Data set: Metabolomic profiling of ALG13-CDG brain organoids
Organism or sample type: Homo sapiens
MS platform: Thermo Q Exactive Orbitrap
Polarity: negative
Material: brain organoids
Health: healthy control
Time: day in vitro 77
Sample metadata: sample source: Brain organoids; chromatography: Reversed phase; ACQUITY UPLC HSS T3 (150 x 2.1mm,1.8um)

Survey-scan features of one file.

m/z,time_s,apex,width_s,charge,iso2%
527.407,1456,4.1e5,7,-,-
116.921,1456,4.5e6,141,-,-
470.332,1456,6.7e5,13,-,-
270.171,1457,4.5e6,23,1,-
455.312,1457,2.1e6,19,-,-
297.181,1457,1.5e6,15,1,-
495.344,1457,1.1e6,23,1,-
441.333,1457,9.2e5,8,1,-
439.281,1457,7.0e5,23,-,-
418.263,1457,6.0e5,8,-,-
116.929,1457,1.1e7,155,-,-
171.122,1457,4.3e6,3,-,-
132.924,1457,4.2e6,135,-,-
469.292,1457,4.1e6,10,1,-
541.350,1457,8.2e5,18,-,-
450.235,1457,7.2e5,19,-,-
439.317,1457,7.0e5,10,-,-
436.219,1458,1.6e7,15,1,6
100.934,1458,8.9e6,179,-,-
469.328,1458,2.4e6,11,-,-
385.270,1458,2.1e6,27,1,-
497.360,1458,1.6e6,10,-,-
453.279,1458,1.1e6,5,-,-
491.274,1458,6.5e5,7,-,-
524.371,1458,5.6e5,22,-,-
586.335,1458,5.1e5,9,-,-
481.292,1458,4.4e5,21,-,-
566.455,1459,9.5e5,23,-,-
456.316,1459,6.1e5,15,-,-
628.283,1459,4.6e5,26,-,-
726.418,1459,4.6e5,13,-,-
182.155,1459,3.5e6,15,1,-
580.434,1459,5.1e5,8,-,-
128.108,1460,7.3e6,4,-,-
227.142,1460,5.0e6,5,-,-
724.412,1460,4.7e6,14,-,-
525.355,1460,2.2e6,17,1,-
324.121,1460,1.7e6,18,1,-
145.014,1460,1.1e6,91,-,-
493.328,1460,8.0e5,17,-,-
386.254,1460,7.2e5,28,-,-
380.077,1460,6.4e5,15,-,-
77.674,1460,6.2e5,11,-,-
401.265,1460,4.6e5,26,-,-
326.069,1460,2.8e6,12,-,-
437.223,1460,2.1e6,5,-,-
262.121,1460,1.4e6,19,1,38
227.154,1460,8.7e5,17,-,-
436.318,1460,5.4e5,15,-,-
429.260,1460,4.8e5,18,-,-
513.319,1460,4.3e5,16,-,-
87.009,1461,2.8e6,2,-,-
521.324,1461,9.2e5,17,1,-
225.683,1461,8.4e5,3,-,-
225.157,1461,4.3e5,14,-,-
510.392,1461,1.2e6,16,-,-
226.608,1461,8.7e5,5,-,-
147.030,1461,6.6e5,70,-,-
227.138,1461,5.7e5,6,-,-
497.323,1461,5.0e5,29,-,-
388.270,1461,4.7e5,10,-,-
226.151,1462,6.5e6,14,1,-
467.313,1462,2.4e6,22,-,-
725.416,1462,1.8e6,15,-,-
973.541,1462,9.4e5,15,1,-
336.148,1462,5.8e5,20,-,-
170.122,1462,4.4e5,8,-,-
210.143,1463,1.6e6,15,-,-
126.129,1463,2.7e6,15,-,-
284.150,1463,1.1e6,15,-,-
358.095,1463,4.1e5,19,-,-
567.458,1463,4.1e5,23,-,-
227.142,1464,5.3e6,7,1,-
226.109,1464,1.4e6,7,-,-
322.132,1464,1.4e6,26,-,-
284.103,1464,6.8e5,15,-,-
75.034,1464,6.3e5,14,-,-
311.122,1464,4.1e5,15,-,-
141.017,1464,1.2e7,7,-,-
159.103,1464,2.4e6,7,-,-
210.154,1464,1.6e6,5,-,-
132.943,1464,7.2e5,75,-,-
346.103,1464,6.3e5,16,-,-
336.142,1464,5.7e5,29,-,-
226.139,1465,1.0e7,14,-,-
132.923,1465,4.1e6,7,-,-
87.009,1465,3.0e6,6,-,-
258.171,1465,1.8e6,14,-,-
210.141,1465,9.7e5,6,-,-
124.040,1465,7.2e5,6,-,-
229.155,1465,6.4e5,16,-,-
210.144,1465,3.7e6,5,-,-
152.072,1465,5.8e5,14,-,-
226.055,1466,1.4e6,3,-,-
100.934,1467,8.2e6,57,-,-
210.155,1467,2.7e6,9,-,-
226.115,1467,4.2e5,6,-,-
212.154,1467,2.2e6,16,-,-
421.307,1467,6.7e5,14,-,-
129.111,1467,5.4e5,13,-,-
